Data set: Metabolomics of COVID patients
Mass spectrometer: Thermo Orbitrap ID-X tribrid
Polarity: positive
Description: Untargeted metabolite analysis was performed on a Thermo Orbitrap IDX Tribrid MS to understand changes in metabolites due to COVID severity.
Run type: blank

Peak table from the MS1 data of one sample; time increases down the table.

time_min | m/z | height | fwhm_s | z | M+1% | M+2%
11.04 | 102.0119 | 2.7e5 | 3 | - | - | -
11.04 | 356.3149 | 2.6e5 | 4 | - | - | -
11.04 | 99.0806 | 2.5e5 | 4 | - | - | -
11.04 | 293.1361 | 2.5e5 | 3 | - | - | -
11.04 | 367.2815 | 1.3e6 | 40 | - | - | -
11.04 | 441.2706 | 1.0e6 | 36 | - | - | -
11.04 | 328.2923 | 9.3e5 | 43 | - | - | -
11.04 | 325.3013 | 5.5e5 | 5 | - | - | -
11.04 | 315.2381 | 5.4e5 | 2 | - | - | -
11.04 | 317.1623 | 5.4e5 | 4 | - | - | -
11.04 | 267.1631 | 5.2e5 | 3 | - | - | -
11.04 | 522.4320 | 4.8e5 | 8 | - | - | -
11.04 | 344.2870 | 4.6e5 | 31 | - | - | -
11.04 | 445.2654 | 4.0e5 | 9 | - | - | -
11.04 | 179.0638 | 3.8e5 | 2 | - | - | -
11.04 | 109.0493 | 3.1e5 | 2 | - | - | -
11.04 | 311.3041 | 2.8e5 | 2 | - | - | -
11.04 | 368.2184 | 2.7e5 | 3 | - | - | -
11.05 | 575.4127 | 8.5e5 | 4 | - | - | -
11.05 | 407.2951 | 7.1e5 | 19 | - | - | -
11.05 | 329.1999 | 5.2e5 | 4 | - | - | -
11.05 | 337.1622 | 4.0e5 | 12 | - | - | -
11.06 | 313.1687 | 1.4e6 | 4 | - | - | -
11.06 | 531.3866 | 1.4e6 | 3 | - | - | -
11.06 | 314.2592 | 5.9e5 | 6 | - | - | -
11.06 | 619.4387 | 4.9e5 | 4 | - | - | -
11.06 | 339.1777 | 3.1e5 | 4 | - | - | -
11.06 | 487.3603 | 1.4e6 | 4 | 1 | 26 | -
11.06 | 377.3259 | 1.0e6 | 4 | - | - | -
11.06 | 122.0965 | 8.6e5 | 28 | - | - | -
11.06 | 465.3781 | 4.5e5 | 4 | - | - | -
11.06 | 671.6182 | 4.2e5 | 8 | - | - | -
11.06 | 367.2908 | 4.0e5 | 32 | - | - | -
11.06 | 255.2138 | 3.8e5 | 2 | - | - | -
11.06 | 509.4044 | 3.6e5 | 3 | - | - | -
11.06 | 281.1360 | 3.5e5 | 2 | - | - | -
11.06 | 323.2386 | 3.3e5 | 5 | - | - | -
11.07 | 443.3341 | 3.5e6 | 4 | 1 | 26 | -
11.07 | 421.3522 | 9.0e5 | 4 | - | - | -
11.07 | 343.2934 | 8.4e5 | 8 | - | - | -
11.07 | 397.2917 | 7.4e5 | 24 | - | - | -
11.07 | 339.3076 | 6.3e5 | 17 | - | - | -
11.07 | 438.3788 | 5.2e5 | 3 | - | - | -
11.07 | 355.1727 | 4.6e5 | 7 | - | - | -
11.07 | 363.2870 | 3.2e5 | 8 | - | - | -
11.07 | 339.2325 | 3.1e5 | 4 | - | - | -
11.07 | 121.0166 | 2.7e5 | 4 | - | - | -
11.08 | 278.2455 | 9.5e5 | 4 | - | - | -
11.08 | 342.3266 | 9.0e5 | 48 | - | - | -
11.08 | 357.3093 | 6.8e5 | 6 | - | - | -
11.08 | 286.0978 | 4.8e5 | 7 | - | - | -
11.08 | 423.3261 | 3.2e5 | 3 | - | - | -
11.08 | 94.0653 | 3.0e5 | 2 | - | - | -
11.08 | 241.1983 | 2.8e5 | 8 | - | - | -
11.08 | 251.1980 | 2.8e5 | 2 | - | - | -
11.08 | 337.2550 | 8.1e5 | 4 | - | - | -
11.08 | 91.0388 | 5.1e5 | 9 | - | - | -
11.08 | 174.1277 | 3.9e5 | 6 | - | - | -
11.08 | 312.2591 | 3.2e5 | 3 | - | - | -
11.08 | 285.2700 | 2.9e5 | 3 | - | - | -
11.08 | 219.1744 | 2.4e5 | 4 | - | - | -
11.09 | 328.3112 | 1.3e6 | 55 | - | - | -
11.09 | 333.2999 | 1.1e6 | 5 | - | - | -
11.09 | 205.0857 | 4.1e5 | 4 | - | - | -
11.09 | 394.3526 | 3.6e5 | 5 | - | - | -
11.09 | 321.2772 | 3.1e5 | 6 | - | - | -
11.09 | 311.3040 | 2.5e5 | 2 | - | - | -
11.10 | 325.3035 | 8.7e5 | 7 | - | - | -
11.10 | 289.2738 | 6.8e5 | 3 | - | - | -
11.10 | 113.0598 | 3.9e5 | 7 | - | - | -
11.10 | 314.2771 | 3.4e5 | 3 | - | - | -
11.10 | 471.2810 | 3.0e5 | 6 | - | - | -
11.10 | 75.0263 | 3.1e6 | 2 | - | - | -
11.10 | 425.2933 | 4.2e5 | 28 | - | - | -
11.10 | 447.2433 | 3.9e5 | 16 | - | - | -
11.10 | 385.3131 | 3.6e5 | 4 | - | - | -
11.10 | 123.0649 | 3.2e5 | 15 | - | - | -
11.10 | 231.1590 | 2.9e5 | 4 | - | - | -
11.10 | 205.9877 | 2.6e5 | 2 | - | - | -
11.11 | 90.0415 | 6.5e5 | 46 | - | - | -
11.11 | 90.0453 | 4.6e5 | 11 | - | - | -
11.11 | 413.2936 | 4.4e5 | 10 | - | - | -
11.11 | 383.2862 | 3.3e5 | 3 | - | - | -
11.11 | 411.3070 | 3.0e5 | 4 | - | - | -
11.11 | 339.1839 | 2.7e5 | 8 | - | - | -
11.11 | 365.1930 | 2.3e5 | 5 | - | - | -
11.12 | 282.2792 | 1.3e6 | 4 | - | - | -
11.12 | 331.2842 | 7.8e5 | 3 | - | - | -
11.12 | 426.3083 | 3.5e5 | 9 | - | - | -
11.12 | 81.3235 | 3.2e5 | 41 | - | - | -
11.12 | 442.2738 | 3.1e5 | 3 | - | - | -
11.12 | 397.3004 | 3.1e5 | 7 | - | - | -
11.12 | 153.1274 | 2.8e5 | 2 | - | - | -
11.12 | 137.1325 | 2.3e5 | 2 | - | - | -
11.12 | 368.2848 | 4.1e5 | 11 | - | - | -
11.12 | 139.0754 | 3.4e5 | 3 | - | - | -
11.12 | 488.3304 | 3.1e5 | 3 | - | - | -
11.12 | 269.2837 | 2.9e5 | 4 | - | - | -
11.13 | 279.2319 | 7.7e5 | 3 | - | - | -
11.13 | 387.2921 | 4.6e5 | 4 | - | - | -
